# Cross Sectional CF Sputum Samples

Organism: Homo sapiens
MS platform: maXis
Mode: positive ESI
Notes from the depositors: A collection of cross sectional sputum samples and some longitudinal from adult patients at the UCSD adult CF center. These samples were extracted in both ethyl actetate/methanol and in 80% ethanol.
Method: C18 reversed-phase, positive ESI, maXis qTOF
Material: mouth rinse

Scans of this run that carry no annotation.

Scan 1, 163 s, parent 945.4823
938.0005 <921> 896.4202 <874> 867.2184 <921> 848.7661 <859> 829.0864 <936> 824.9018 <968> 563.3942 <999> 498.2276 <874> 366.7379 <984> 349.1742 <936>

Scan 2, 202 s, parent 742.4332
529.3389 <338> 528.3299 <654> 524.3024 <686> 425.2306 <932> 423.2837 <310> 394.0666 <353> 312.1448 <437> 311.2042 <308> 310.1977 <999> 211.1236 <932>

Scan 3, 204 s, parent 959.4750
871.8679 <164> 692.8697 <154> 687.3498 <152> 630.0275 <145> 361.1972 <164> 321.1125 <195> 287.1593 <287> 286.2139 <159> 286.1617 <999> 183.1250 <140>

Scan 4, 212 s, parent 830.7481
731.0678 <103> 643.8140 <106> 629.9229 <105> 525.2623 <116> 337.1035 <101> 287.1643 <149> 286.1617 <999> 284.1928 <109> 189.1003 <113> 116.0414 <119>

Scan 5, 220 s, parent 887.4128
584.3258 <186> 583.3032 <238> 507.9748 <154> 424.7180 <165> 390.2032 <147> 355.1434 <242> 332.3132 <158> 264.7433 <179> 230.1363 <144> 229.1369 <999>

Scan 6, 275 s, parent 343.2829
241.2186 <225> 240.2148 <999> 219.1644 <118> 215.0165 <102> 211.0728 <112> 189.0672 <102> 161.9821 <118> 160.0068 <110> 99.0496 <112> 85.0640 <127>

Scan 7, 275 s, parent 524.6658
434.1725 <159> 386.1571 <162> 338.0967 <191> 333.0782 <200> 306.7495 <162> 297.0947 <171> 213.0793 <169> 208.0889 <275> 160.0177 <999> 114.0060 <154>

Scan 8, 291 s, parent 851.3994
808.9964 <105> 807.9985 <150> 541.6768 <96> 441.1989 <136> 438.1872 <436> 437.1861 <999> 391.8348 <85> 280.9844 <85> 237.0882 <92> 146.9570 <91>

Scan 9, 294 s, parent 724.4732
604.2203 <115> 455.1817 <97> 442.1913 <127> 439.1880 <110> 438.1892 <182> 437.1844 <999> 352.9138 <98> 310.2629 <113> 244.8898 <98> 171.0484 <127>

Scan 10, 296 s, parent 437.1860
437.1859 <999> 338.9747 <43> 336.1148 <47> 335.0987 <44> 304.1402 <53> 303.1029 <82> 262.1682 <56> 215.0837 <44> 212.0359 <47> 135.9738 <46>

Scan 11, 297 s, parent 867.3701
794.9868 <136> 751.5331 <147> 455.1581 <154> 454.1638 <511> 453.2192 <128> 453.1604 <999> 437.1824 <207> 138.1036 <143> 136.0480 <128> 110.0334 <145>

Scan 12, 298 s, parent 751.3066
651.8586 <85> 438.1873 <412> 437.9213 <80> 437.1858 <999> 406.0693 <80> 337.0930 <234> 280.1152 <77> 261.2678 <80> 198.8408 <90> 93.8723 <77>

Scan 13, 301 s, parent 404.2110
387.1797 <120> 332.1212 <280> 331.1177 <999> 275.1199 <72> 275.0544 <368> 231.0586 <187> 227.0244 <94> 182.9957 <76> 174.9916 <945> 96.0115 <75>

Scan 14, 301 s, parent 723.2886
438.1915 <178> 437.1873 <514> 410.1690 <192> 409.1696 <239> 338.0984 <327> 337.0919 <999> 309.9297 <180> 140.0381 <153> 111.0201 <153> 63.0223 <149>

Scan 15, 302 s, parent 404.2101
333.1245 <167> 332.1230 <293> 331.1141 <701> 275.0772 <164> 275.0504 <135> 231.0587 <258> 176.0380 <110> 174.9899 <999> 104.0126 <108> 101.0267 <180>

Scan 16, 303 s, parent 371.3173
338.3493 <145> 269.2493 <210> 268.2485 <999> 239.1006 <114> 199.1073 <133> 151.9814 <163> 133.9941 <112> 110.0689 <145> 107.0523 <127> 85.0640 <127>

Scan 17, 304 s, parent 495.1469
438.1939 <376> 437.1869 <999> 353.0673 <115> 306.8577 <98> 304.1070 <252> 303.1087 <254> 224.9684 <135> 211.0730 <122> 176.0513 <98> 131.0619 <105>

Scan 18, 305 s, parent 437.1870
437.1861 <999> 304.1084 <26> 303.1065 <162> 259.0773 <26> 200.9519 <15> 136.0568 <17> 120.0587 <30> 119.0539 <26> 113.0576 <14> 108.0566 <14>

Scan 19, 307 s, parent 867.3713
456.1618 <33> 455.1588 <114> 454.1624 <282> 453.2131 <54> 453.1601 <999> 437.1860 <71>

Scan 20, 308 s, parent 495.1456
439.1885 <152> 438.1842 <407> 437.1864 <999> 341.0163 <80> 303.1076 <122> 204.9111 <67> 193.0437 <71> 190.9994 <93> 152.9805 <84> 55.0205 <65>

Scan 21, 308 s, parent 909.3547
502.0242 <106> 497.1295 <279> 496.1520 <235> 495.1796 <101> 495.1410 <136> 461.1175 <103> 439.1931 <104> 438.1884 <282> 437.1865 <999> 183.1194 <104>

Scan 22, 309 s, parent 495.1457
493.2304 <77> 456.1959 <90> 438.1928 <429> 437.1848 <999> 316.0917 <77> 269.0499 <76> 215.0340 <72> 195.0322 <79> 184.0525 <72> 142.9804 <115>

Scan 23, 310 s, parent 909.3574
524.9791 <97> 497.1431 <163> 495.1490 <290> 494.7901 <114> 490.1271 <106> 438.1850 <303> 437.2763 <112> 437.1825 <999> 395.1588 <117> 155.9907 <103>

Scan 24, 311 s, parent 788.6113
788.6107 <111> 606.5474 <216> 605.5401 <511> 537.8752 <117> 438.1884 <228> 437.1837 <378> 282.1286 <116> 184.0499 <999> 137.1100 <104> 119.0553 <121>

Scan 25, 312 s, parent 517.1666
517.1660 <999> 487.1878 <131> 409.1438 <121> 361.0461 <113> 315.1032 <121> 258.1057 <110> 209.0071 <110> 204.0130 <147> 135.0480 <139> 104.0755 <133>

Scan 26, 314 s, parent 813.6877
813.6868 <112> 605.5455 <104> 438.1870 <109> 437.1866 <225> 341.2735 <101> 339.8867 <97> 236.1094 <99> 207.9796 <157> 185.0591 <97> 184.0501 <999>

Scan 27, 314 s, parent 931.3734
518.1672 <253> 517.2211 <158> 517.1651 <999> 515.7918 <125> 440.7296 <118> 437.1891 <230> 370.1112 <125> 318.9685 <114> 268.0791 <131> 191.1067 <131>

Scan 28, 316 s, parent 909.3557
499.1588 <68> 497.1704 <33> 497.1397 <41> 496.1536 <45> 495.1455 <141> 439.1885 <57> 438.1892 <356> 437.2480 <34> 437.1856 <999> 49.0390 <32>

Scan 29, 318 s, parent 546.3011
434.1143 <134> 281.1229 <142> 172.9911 <130> 135.0503 <234> 132.0739 <171> 130.0711 <146> 119.0537 <999> 110.9401 <164> 107.0516 <148> 98.9368 <130>

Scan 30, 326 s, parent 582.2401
438.1893 <95> 438.0776 <88> 437.1882 <999> 304.9380 <104> 303.1088 <122> 257.1450 <89> 241.0996 <115> 166.0204 <91> 120.0531 <85> 119.0508 <109>

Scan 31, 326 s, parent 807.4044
438.1881 <138> 437.1834 <999> 393.1870 <137> 391.1695 <138> 311.1838 <128> 201.1434 <127> 184.0469 <370> 176.8460 <116> 175.1263 <108> 86.0592 <113>

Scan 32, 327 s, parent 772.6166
772.6131 <165> 737.0673 <108> 665.0498 <106> 437.1866 <309> 391.9922 <128> 359.0919 <128> 291.8548 <110> 194.9824 <112> 184.0504 <999> 91.0025 <114>

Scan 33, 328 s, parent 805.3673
439.2011 <176> 438.2375 <45> 438.1905 <259> 437.2473 <71> 437.1864 <999> 432.3687 <38> 391.1568 <75> 372.0952 <38> 184.0502 <94> 109.0657 <45>

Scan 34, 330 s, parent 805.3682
511.1073 <79> 455.2076 <95> 438.1876 <205> 437.1848 <999> 391.1595 <121> 371.1869 <96> 297.8081 <80> 185.0565 <126> 184.0507 <132> 168.0351 <85>

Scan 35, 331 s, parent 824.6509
617.5653 <139> 438.1823 <159> 437.1872 <433> 382.1674 <133> 377.2592 <133> 373.2887 <161> 355.1810 <141> 184.0501 <999> 178.9571 <144> 86.0603 <164>

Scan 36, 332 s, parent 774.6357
772.6147 <85> 637.3233 <64> 437.1902 <225> 397.7954 <66> 194.9741 <68> 185.0483 <121> 184.0499 <999> 164.9080 <70> 144.9320 <69> 75.9212 <67>

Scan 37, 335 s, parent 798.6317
798.6317 <151> 783.0094 <113> 462.2497 <135> 338.8173 <108> 219.1550 <113> 206.0540 <131> 185.0574 <109> 184.0501 <999> 176.0379 <108> 86.0592 <173>

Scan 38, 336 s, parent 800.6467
798.6395 <154> 654.3633 <101> 441.1765 <106> 400.2098 <103> 219.1552 <124> 185.0504 <162> 184.0488 <999> 164.9080 <117> 145.0805 <120> 104.0714 <113>

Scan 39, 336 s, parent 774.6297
774.6270 <132> 772.6136 <85> 487.0780 <77> 353.0673 <75> 274.8135 <74> 185.0500 <111> 184.0779 <90> 184.0504 <999> 135.1012 <85> 77.1007 <77>

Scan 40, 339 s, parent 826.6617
824.6651 <126> 765.5969 <92> 591.5586 <80> 521.0789 <99> 424.9724 <108> 241.1586 <90> 211.1308 <80> 196.8358 <80> 184.0503 <999> 184.0167 <106>

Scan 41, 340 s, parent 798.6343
798.6413 <101> 735.5422 <74> 531.0185 <78> 461.2590 <77> 418.2170 <78> 386.7202 <98> 195.0185 <75> 185.0521 <121> 184.0510 <999> 176.0407 <78>

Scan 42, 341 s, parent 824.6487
824.6447 <113> 495.2286 <72> 437.1840 <124> 407.1773 <89> 387.0565 <78> 217.9214 <82> 197.1093 <68> 185.0517 <97> 184.0495 <999> 124.9727 <76>

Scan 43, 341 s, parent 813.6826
813.6885 <44> 811.5948 <57> 631.6246 <47> 627.5212 <42> 407.1782 <59> 207.9794 <117> 185.0527 <164> 184.0942 <51> 184.0507 <999> 87.0620 <68>

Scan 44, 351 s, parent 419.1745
419.1758 <999> 402.1968 <138> 401.2524 <147> 289.1508 <168> 286.0995 <145> 244.9647 <152> 236.9503 <152> 232.8642 <143> 163.0265 <163> 135.0526 <168>

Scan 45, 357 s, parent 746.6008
607.5529 <115> 606.5642 <198> 457.9473 <113> 419.2124 <110> 419.1721 <173> 394.2072 <115> 341.2846 <115> 184.0498 <999> 148.9765 <108> 125.0632 <110>

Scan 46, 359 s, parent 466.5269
466.5310 <999> 419.1729 <136> 413.3001 <173> 300.9866 <145> 238.9899 <126> 191.0463 <124> 191.0024 <145> 140.0923 <140> 129.1092 <173> 100.0974 <154>

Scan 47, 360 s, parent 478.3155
478.3151 <999> 476.5620 <52> 449.2782 <69> 448.2615 <84> 436.2614 <58> 434.2489 <163> 397.7480 <50> 341.2904 <64> 301.1247 <70> 179.0237 <50>

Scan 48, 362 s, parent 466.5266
466.5250 <999> 321.1882 <94> 294.1520 <93> 271.1086 <96> 228.1796 <89> 205.0224 <89> 199.0681 <108> 190.1132 <94> 173.1117 <106> 113.1021 <89>

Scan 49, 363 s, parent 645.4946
643.5200 <394> 459.2717 <514> 415.2464 <180> 220.1163 <155> 185.0565 <160> 177.0880 <367> 134.0581 <162> 133.0562 <999> 89.0222 <271> 88.9877 <170>

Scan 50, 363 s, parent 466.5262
466.5271 <999> 464.3037 <148> 343.0941 <76> 274.1252 <76> 270.3006 <78> 242.9464 <77> 242.2637 <96> 177.1187 <81> 134.9695 <81> 107.0544 <78>

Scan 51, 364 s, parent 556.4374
371.2128 <732> 327.1873 <234> 267.1490 <144> 265.1414 <188> 221.1191 <234> 177.0876 <588> 134.0541 <124> 133.0560 <999> 117.0589 <124> 89.0213 <778>

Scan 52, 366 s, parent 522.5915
522.5902 <999> 421.3325 <101> 405.1564 <118> 270.3003 <95> 265.0830 <97> 184.0493 <107> 175.0106 <118> 133.0611 <110> 127.1128 <112> 95.0629 <103>

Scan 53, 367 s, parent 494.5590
494.5608 <999> 437.1892 <125> 415.1650 <72> 271.3178 <85> 188.9879 <75> 177.0815 <89> 141.0658 <102> 127.1240 <84> 127.0120 <85> 107.9325 <69>

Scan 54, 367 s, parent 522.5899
522.5909 <999> 519.3745 <117> 421.2509 <123> 341.2954 <123> 269.1445 <119> 245.1170 <150> 134.9763 <140> 132.0721 <135> 124.9675 <129> 86.0684 <135>

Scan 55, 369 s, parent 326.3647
326.3654 <999> 280.2849 <114> 221.1113 <91> 187.2061 <223> 186.2004 <510> 185.9364 <58> 122.9331 <50> 121.0684 <89>

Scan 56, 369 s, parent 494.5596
494.5580 <999> 315.0148 <61> 290.0845 <63> 279.1809 <75> 259.0486 <61> 245.2198 <92> 242.2637 <110> 181.1339 <71> 163.0772 <67> 134.9728 <61>

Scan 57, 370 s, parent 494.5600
494.5614 <999> 400.2415 <67> 363.1795 <58> 270.2985 <72> 242.2526 <53> 209.1392 <70> 170.0695 <55> 158.0661 <55> 151.0452 <70> 112.0155 <59>

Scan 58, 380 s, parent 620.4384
620.4386 <999> 618.3221 <173> 599.2134 <217> 361.0879 <159> 339.2900 <196> 335.2448 <233> 331.6907 <167> 270.3041 <212> 121.0708 <157> 116.9773 <249>

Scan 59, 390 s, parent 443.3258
443.3269 <999> 371.3589 <121> 311.2808 <83> 298.2977 <80> 280.1350 <93> 217.1089 <92> 185.1375 <84> 156.9481 <97> 154.9964 <77> 86.0647 <79>

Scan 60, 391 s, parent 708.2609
670.2283 <356> 669.2935 <160> 669.2393 <795> 668.2354 <451> 667.2333 <999> 550.8798 <147> 184.0478 <173> 151.9836 <147> 133.9847 <149> 96.0426 <160>

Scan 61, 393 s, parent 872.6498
872.6414 <263> 813.5757 <246> 810.5927 <280> 785.6540 <124> 347.2490 <130> 337.0939 <168> 212.1372 <126> 185.0520 <147> 184.0502 <999> 125.1032 <130>

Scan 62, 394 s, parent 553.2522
553.2483 <999> 551.6292 <304> 550.6179 <264> 450.4273 <140> 349.2562 <116> 327.1867 <118> 298.2954 <147> 270.2558 <114> 151.0098 <112> 134.9764 <212>

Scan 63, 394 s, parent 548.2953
546.4016 <853> 545.4001 <999> 545.0079 <144> 298.3016 <139> 242.1010 <139> 173.1089 <141> 164.0053 <157> 151.0440 <148> 143.0566 <130> 119.0530 <274>

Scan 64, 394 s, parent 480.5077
294.2303 <697> 256.2393 <540> 240.2547 <568> 239.1374 <632> 228.2125 <999> 225.1473 <669> 203.1307 <568> 174.1333 <504> 147.0702 <531> 102.0615 <586>

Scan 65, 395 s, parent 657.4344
527.2930 <265> 471.2281 <227> 434.1801 <156> 433.1772 <228> 415.1662 <348> 324.1763 <196> 323.1719 <878> 268.1111 <237> 267.1072 <999> 219.1552 <123>

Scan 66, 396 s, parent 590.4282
590.4265 <999> 588.5509 <350> 587.5521 <238> 578.1700 <231> 499.3916 <220> 321.2025 <224> 310.2977 <274> 299.2923 <231> 298.2932 <346> 206.8799 <242>

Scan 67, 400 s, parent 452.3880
360.2422 <470> 338.0169 <495> 322.1581 <546> 240.2118 <504> 239.1310 <940> 228.2758 <504> 140.0383 <537> 133.0562 <621> 101.0368 <546> 89.0231 <999>

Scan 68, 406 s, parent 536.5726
536.5723 <999> 374.2231 <70> 299.2925 <105> 284.2805 <207> 283.2658 <293> 282.2635 <676> 171.0799 <94> 120.0563 <74> 119.0548 <131> 109.0637 <73>

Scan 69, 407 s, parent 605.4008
605.3976 <999> 603.4178 <185> 545.3741 <256> 543.3661 <240> 493.2750 <208> 284.2852 <185> 226.0600 <220> 225.0552 <176> 133.0339 <224> 107.0545 <174>

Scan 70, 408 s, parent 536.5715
536.5701 <999> 524.6749 <58> 299.2964 <108> 285.2752 <70> 284.2773 <114> 283.2688 <207> 282.2652 <497> 281.2818 <141> 185.0187 <58> 120.0580 <62>

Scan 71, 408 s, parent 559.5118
559.5128 <999> 450.2716 <104> 304.2827 <98> 302.0501 <105> 288.9922 <95> 233.0525 <84> 225.0323 <95> 174.9959 <165> 159.0531 <140> 107.0153 <102>

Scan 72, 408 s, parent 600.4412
299.1390 <169> 292.1411 <200> 247.1146 <285> 246.1307 <239> 228.1201 <194> 225.0557 <999> 220.1536 <311> 219.1556 <437> 207.0439 <337> 161.0363 <165>

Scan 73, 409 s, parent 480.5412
480.5410 <999> 354.3650 <58> 324.3062 <78> 291.0982 <52> 284.2781 <106> 257.2474 <80> 256.2470 <96> 228.2102 <86> 148.0849 <55> 121.0511 <52>

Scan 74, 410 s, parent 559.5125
559.5131 <999> 556.3958 <107> 359.0696 <124> 357.0594 <145> 315.1670 <105> 256.7980 <122> 256.0340 <121> 217.1064 <105> 166.0694 <115> 165.1125 <105>

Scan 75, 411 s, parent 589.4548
587.5475 <999> 587.4028 <169> 550.8710 <159> 363.0932 <149> 349.2524 <154> 241.2542 <144> 180.0812 <156> 153.0643 <142> 142.8712 <161> 93.0303 <147>

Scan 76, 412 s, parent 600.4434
597.6025 <102> 299.1352 <134> 283.2414 <140> 281.1246 <169> 226.0643 <131> 225.0574 <999> 207.0439 <300> 179.0469 <233> 161.0356 <179> 133.0353 <170>

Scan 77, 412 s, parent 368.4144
368.4158 <999> 347.9382 <115> 284.2814 <140> 147.0894 <122> 133.0771 <285> 124.0534 <145> 121.0684 <131> 105.0372 <110> 87.0082 <142> 73.9704 <170>

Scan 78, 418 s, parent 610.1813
608.4055 <211> 357.0536 <390> 356.0600 <339> 355.0618 <999> 303.0095 <254> 299.0498 <285> 284.9983 <454> 239.0773 <361> 221.0629 <270> 149.0190 <220>

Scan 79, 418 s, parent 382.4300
382.4292 <999> 324.3492 <132> 324.3134 <101> 277.1520 <101> 240.0208 <124> 229.0815 <101> 223.0731 <105> 212.1027 <151> 198.1659 <126> 93.0323 <94>

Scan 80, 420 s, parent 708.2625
685.2487 <236> 670.2325 <172> 669.2351 <435> 668.2416 <571> 667.2339 <999> 651.1985 <223> 643.5266 <161> 317.0264 <168> 304.1443 <176> 184.0531 <207>

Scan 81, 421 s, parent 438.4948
438.4963 <999> 338.1121 <98> 312.1884 <84> 242.2677 <96> 214.2367 <84> 179.1170 <90> 146.9885 <83> 97.0649 <81> 87.0047 <95> 85.0650 <101>

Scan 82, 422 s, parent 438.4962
438.4951 <999> 436.1969 <61> 373.3198 <53> 279.1414 <62> 224.2207 <61> 215.2355 <60> 214.2292 <73> 165.1354 <60> 163.0927 <55> 111.0831 <54>

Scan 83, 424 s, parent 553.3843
553.3837 <183> 551.6242 <326> 551.3523 <381> 550.6230 <999> 550.3364 <165> 508.5316 <113> 313.1683 <255> 263.1869 <133> 205.0639 <139> 185.0571 <123>

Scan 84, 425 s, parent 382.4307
382.4315 <999> 270.2956 <59> 242.2682 <68> 167.0726 <66> 159.0401 <52> 148.0582 <64> 145.0374 <59> 130.1257 <57> 93.0073 <59> 64.9604 <49>

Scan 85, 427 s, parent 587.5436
587.5435 <999> 543.4078 <133> 407.9502 <153> 267.1022 <129> 249.0966 <137> 226.2195 <162> 201.1379 <135> 193.1350 <133> 159.8007 <124> 119.0542 <253>

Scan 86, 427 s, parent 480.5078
480.5081 <999> 478.5280 <27> 284.2772 <42> 270.2997 <37> 257.2527 <28> 256.2455 <122> 242.2612 <37> 229.2157 <26> 228.2117 <85> 85.0618 <24>

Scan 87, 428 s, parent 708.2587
708.2622 <379> 704.5576 <176> 669.2327 <999> 668.2401 <464> 667.2310 <874> 664.4647 <180> 663.4493 <526> 643.5193 <180> 607.3854 <187> 279.0697 <196>

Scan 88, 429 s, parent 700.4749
700.4710 <999> 697.6373 <166> 640.4485 <210> 320.1351 <340> 239.2235 <152> 220.0809 <152> 184.0501 <320> 177.0930 <251> 119.0555 <263> 86.0592 <138>

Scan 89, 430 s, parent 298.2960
298.2960 <999> 227.1505 <116> 214.2011 <124> 197.0896 <135> 182.0609 <110> 157.0504 <141> 144.1145 <120> 130.0916 <299> 128.0765 <247> 102.0597 <172>

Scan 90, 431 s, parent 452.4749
452.4753 <999> 284.2697 <45> 256.2480 <106> 228.2185 <89> 214.2273 <45> 200.1775 <129> 123.0884 <47> 100.0417 <50> 90.9380 <45> 88.0446 <45>

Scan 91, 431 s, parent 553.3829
551.6247 <615> 551.3506 <133> 550.6252 <999> 494.5497 <93> 379.1973 <137> 338.3272 <148> 313.1687 <278> 270.3013 <166> 223.0461 <86> 167.0263 <88>

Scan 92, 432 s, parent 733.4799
733.4817 <999> 731.4580 <227> 592.5718 <302> 591.5671 <251> 546.3868 <218> 392.2792 <293> 340.2802 <357> 339.2789 <673> 261.0523 <236> 184.0489 <370>

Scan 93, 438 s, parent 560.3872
560.3857 <999> 500.3608 <324> 448.2550 <260> 388.2357 <260> 305.1543 <160> 236.1089 <158> 197.0573 <317> 190.0984 <184> 179.0486 <178> 133.0364 <137>

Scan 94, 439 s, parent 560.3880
560.3873 <999> 500.3634 <340> 449.2631 <185> 448.2600 <343> 388.2392 <142> 336.1310 <163> 236.1118 <243> 197.0587 <136> 179.0469 <217> 151.0479 <151>

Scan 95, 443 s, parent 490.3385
474.3166 <36> 473.3109 <78> 418.2504 <139> 417.2478 <375> 362.1859 <219> 361.1821 <999> 306.1203 <90> 305.1166 <450> 249.0500 <78> 173.0157 <37>

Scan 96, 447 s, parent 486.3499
486.3496 <999> 375.2242 <220> 374.2184 <639> 305.1163 <144> 263.0963 <76> 262.0896 <112> 241.1061 <68> 203.1223 <66> 195.0991 <95> 133.0704 <69>

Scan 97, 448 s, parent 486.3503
486.3499 <999> 483.5835 <163> 375.2288 <259> 374.2186 <814> 361.1801 <268> 292.1033 <147> 249.0458 <221> 184.8636 <143> 177.0448 <172> 80.9137 <138>

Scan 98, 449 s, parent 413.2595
411.4730 <668> 411.3332 <337> 410.4639 <999> 410.4198 <170> 335.8313 <159> 301.1306 <192> 214.2322 <203> 208.8723 <173> 175.0847 <156> 119.0511 <161>

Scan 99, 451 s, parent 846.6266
846.6263 <234> 844.6241 <144> 787.5502 <162> 775.5524 <92> 337.0928 <103> 226.9302 <107> 216.9014 <93> 184.0508 <999> 182.0655 <96> 146.9579 <104>

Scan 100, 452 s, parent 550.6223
550.6243 <999> 491.5327 <103> 383.1280 <93> 354.8552 <112> 298.3312 <126> 283.2618 <86> 243.1013 <89> 177.0849 <98> 154.0277 <111> 94.0362 <92>
